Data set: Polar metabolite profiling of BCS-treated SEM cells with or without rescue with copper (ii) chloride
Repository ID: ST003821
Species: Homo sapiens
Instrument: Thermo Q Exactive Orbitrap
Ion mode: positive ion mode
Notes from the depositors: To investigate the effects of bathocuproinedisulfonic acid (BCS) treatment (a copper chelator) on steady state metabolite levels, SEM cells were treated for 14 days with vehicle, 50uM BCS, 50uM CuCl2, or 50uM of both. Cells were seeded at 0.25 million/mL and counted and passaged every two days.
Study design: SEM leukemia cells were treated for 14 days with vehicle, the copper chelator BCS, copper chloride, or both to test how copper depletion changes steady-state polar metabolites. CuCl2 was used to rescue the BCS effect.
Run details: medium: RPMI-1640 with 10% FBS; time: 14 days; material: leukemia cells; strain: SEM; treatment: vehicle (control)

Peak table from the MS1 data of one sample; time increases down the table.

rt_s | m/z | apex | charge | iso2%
390 | 107.065 | 1.7e5 | - | -
390 | 186.076 | 1.7e5 | - | -
390 | 186.124 | 9.8e4 | - | -
390 | 150.063 | 8.6e4 | - | -
390 | 150.052 | 7.6e4 | - | -
390 | 133.101 | 6.7e4 | - | -
390 | 125.023 | 6.6e4 | - | -
390 | 381.170 | 6.4e4 | - | -
392 | 279.093 | 8.3e4 | - | -
392 | 172.067 | 7.9e4 | - | -
392 | 601.068 | 6.7e4 | - | -
392 | 153.127 | 6.1e4 | - | -
392 | 146.081 | 6.1e4 | - | -
392 | 279.180 | 6.0e4 | - | -
392 | 356.167 | 5.5e4 | - | -
393 | 139.049 | 8.6e4 | - | -
393 | 235.154 | 7.4e4 | - | -
393 | 221.138 | 6.3e4 | - | -
393 | 81.045 | 5.6e4 | - | -
395 | 461.358 | 2.3e5 | - | -
395 | 203.175 | 2.1e5 | - | -
395 | 170.117 | 2.1e5 | - | -
395 | 434.333 | 1.2e5 | - | -
395 | 308.117 | 9.5e4 | - | -
395 | 428.383 | 8.8e4 | - | -
395 | 282.116 | 7.3e4 | - | -
395 | 169.133 | 6.1e4 | - | -
395 | 96.044 | 5.6e4 | - | -
396 | 444.378 | 3.8e5 | 1 | -
396 | 217.082 | 1.9e5 | - | -
396 | 722.505 | 1.7e5 | - | -
396 | 518.256 | 1.5e5 | - | -
396 | 438.219 | 1.4e5 | - | -
396 | 159.113 | 8.2e4 | - | -
396 | 513.085 | 7.4e4 | - | -
396 | 412.388 | 6.9e4 | - | -
398 | 441.003 | 1.1e5 | - | -
398 | 540.965 | 9.5e4 | - | -
398 | 385.008 | 8.3e4 | - | -
398 | 350.156 | 6.0e4 | - | -
401 | 230.175 | 5.8e4 | - | -
402 | 178.123 | 2.5e5 | 1 | -
402 | 118.123 | 1.5e5 | - | -
402 | 189.993 | 8.9e4 | - | -
402 | 185.154 | 5.8e4 | - | -
404 | 115.123 | 6.8e4 | - | -
404 | 137.071 | 6.7e4 | - | -
404 | 253.180 | 6.2e4 | - | -
404 | 136.105 | 6.1e4 | - | -
404 | 456.916 | 5.8e4 | - | -
405 | 375.006 | 2.9e5 | - | -
405 | 282.120 | 7.6e4 | - | -
405 | 337.013 | 6.7e4 | - | -
405 | 214.071 | 5.7e4 | - | -
405 | 504.035 | 5.5e4 | - | -
406 | 90.091 | 3.7e5 | - | -
406 | 782.955 | 2.4e5 | 1 | -
406 | 111.055 | 1.6e5 | - | -
406 | 391.002 | 1.3e5 | - | -
406 | 421.959 | 5.5e4 | - | -
408 | 359.012 | 6.0e5 | - | -
408 | 134.081 | 2.8e5 | - | -
408 | 320.045 | 7.1e4 | - | -
409 | 173.165 | 3.2e5 | - | -
409 | 372.991 | 3.1e5 | 1 | -
409 | 804.938 | 2.6e5 | 1 | -
409 | 440.941 | 1.6e5 | - | -
409 | 421.321 | 7.0e4 | - | -
409 | 404.960 | 6.9e4 | - | -
411 | 202.017 | 8.5e4 | - | -
411 | 150.091 | 8.2e4 | - | -
411 | 402.963 | 6.2e4 | - | -
412 | 129.097 | 9.5e4 | - | -
412 | 396.996 | 8.2e4 | - | -
414 | 113.107 | 6.6e5 | - | -
414 | 304.050 | 4.1e5 | - | -
414 | 148.097 | 2.8e5 | - | -
414 | 112.100 | 2.2e5 | - | -
414 | 386.988 | 1.6e5 | - | -
414 | 177.055 | 1.0e5 | - | -
414 | 374.986 | 1.0e5 | - | -
414 | 360.015 | 9.8e4 | - | -
414 | 820.913 | 9.8e4 | - | -
414 | 361.008 | 6.8e4 | - | -
414 | 127.112 | 6.3e4 | - | -
414 | 177.112 | 6.1e4 | - | -
415 | 462.986 | 1.1e5 | - | -
415 | 305.059 | 1.1e5 | - | -
415 | 215.139 | 1.0e5 | - | -
415 | 130.099 | 9.3e4 | - | -
415 | 481.112 | 8.7e4 | - | -
415 | 750.981 | 7.6e4 | - | -
415 | 141.139 | 7.5e4 | - | -
415 | 312.126 | 6.5e4 | - | -
417 | 203.139 | 6.9e5 | 1 | -
417 | 154.134 | 9.5e4 | - | -
417 | 187.155 | 8.4e4 | - | -
417 | 257.197 | 6.2e4 | - | -
418 | 345.086 | 3.9e5 | 1 | -
418 | 130.086 | 2.3e5 | - | -
418 | 210.100 | 6.9e4 | - | -
418 | 420.034 | 6.8e4 | - | -
418 | 370.166 | 5.7e4 | - | -
420 | 772.964 | 1.8e5 | 1 | -
420 | 183.061 | 1.3e5 | - | -
420 | 116.107 | 9.1e4 | - | -
420 | 114.055 | 7.0e4 | - | -
420 | 143.081 | 5.4e4 | - | -
421 | 129.066 | 4.6e5 | - | -
421 | 408.970 | 3.4e5 | 1 | -
421 | 424.944 | 9.5e4 | - | -
421 | 206.077 | 8.0e4 | - | -
421 | 469.028 | 7.4e4 | - | -
421 | 166.072 | 6.2e4 | - | -
423 | 158.012 | 1.2e5 | - | -
423 | 167.048 | 1.2e5 | - | -
423 | 367.092 | 8.2e4 | - | -
423 | 443.979 | 7.0e4 | - | -
424 | 181.028 | 4.2e5 | - | -
424 | 140.002 | 2.5e5 | - | -
424 | 142.035 | 1.6e5 | - | -
424 | 196.004 | 1.6e5 | - | -
424 | 218.987 | 1.3e5 | - | -
424 | 302.243 | 1.1e5 | - | -
426 | 241.080 | 2.8e5 | - | -
426 | 130.123 | 1.9e5 | - | -
426 | 213.059 | 1.3e5 | - | -
426 | 286.248 | 1.0e5 | - | -
426 | 124.024 | 9.5e4 | - | -
426 | 146.165 | 9.2e4 | - | -
427 | 257.064 | 6.2e5 | - | -
427 | 413.140 | 1.8e5 | - | -
427 | 774.962 | 9.9e4 | - | -
429 | 754.978 | 5.1e5 | 1 | -
429 | 199.060 | 5.1e5 | - | -
429 | 348.993 | 4.1e5 | - | -
429 | 244.081 | 3.5e5 | - | -
429 | 784.953 | 3.4e5 | - | -
429 | 285.058 | 2.6e5 | - | -
429 | 265.032 | 2.6e5 | - | -
429 | 229.082 | 2.3e5 | - | -
429 | 776.960 | 2.3e5 | - | -
429 | 205.082 | 2.3e5 | - | -
429 | 143.045 | 2.1e5 | - | -
429 | 168.065 | 2.0e5 | - | -
429 | 140.034 | 2.0e5 | - | -
429 | 258.097 | 1.9e5 | - | -
429 | 226.071 | 1.8e5 | - | -
429 | 204.087 | 1.8e5 | - | -
429 | 458.124 | 1.7e5 | - | -
429 | 653.100 | 1.6e5 | - | -
429 | 337.051 | 1.6e5 | - | -
429 | 373.074 | 1.6e5 | - | -
429 | 258.108 | 1.5e5 | - | -
429 | 806.936 | 1.5e5 | - | -
429 | 213.087 | 1.4e5 | - | -
429 | 153.066 | 1.3e5 | - | -
429 | 121.040 | 1.3e5 | - | -
429 | 225.087 | 1.1e5 | - | -
429 | 431.977 | 1.1e5 | - | -
429 | 239.106 | 1.1e5 | - | -
429 | 169.061 | 1.0e5 | - | -
429 | 188.092 | 1.0e5 | - | -
429 | 230.113 | 1.0e5 | - | -
429 | 220.154 | 9.6e4 | - | -
429 | 359.058 | 9.5e4 | - | -
429 | 371.191 | 7.5e4 | - | -
429 | 339.035 | 7.4e4 | - | -
430 | 182.048 | 7.3e5 | - | -
430 | 189.087 | 7.0e5 | - | -
430 | 202.071 | 6.4e5 | - | -
430 | 174.040 | 6.3e5 | - | -
430 | 261.144 | 5.7e5 | - | -
430 | 123.097 | 5.0e5 | - | -
430 | 184.060 | 3.9e5 | - | -
430 | 158.045 | 3.8e5 | - | -
430 | 190.071 | 3.7e5 | - | -
430 | 187.071 | 3.4e5 | - | -
430 | 187.108 | 3.3e5 | - | -
430 | 252.108 | 3.2e5 | - | -
430 | 217.082 | 3.0e5 | - | -
430 | 394.021 | 2.9e5 | - | -
430 | 113.023 | 2.9e5 | - | -
430 | 217.071 | 2.8e5 | - | -
430 | 172.060 | 2.6e5 | - | -
430 | 228.087 | 2.6e5 | - | -
430 | 260.076 | 2.6e5 | - | -
430 | 245.066 | 2.5e5 | - | -
430 | 315.070 | 2.5e5 | - | -
430 | 231.097 | 2.4e5 | - | -
430 | 433.137 | 2.4e5 | - | -
430 | 255.097 | 2.3e5 | - | -
430 | 290.087 | 2.1e5 | - | -
430 | 131.034 | 1.9e5 | - | -
430 | 191.103 | 1.8e5 | - | -
430 | 303.070 | 1.7e5 | - | -
430 | 357.079 | 1.6e5 | - | -
430 | 126.055 | 1.6e5 | - | -
430 | 185.056 | 1.5e5 | - | -
430 | 232.081 | 1.5e5 | - | -
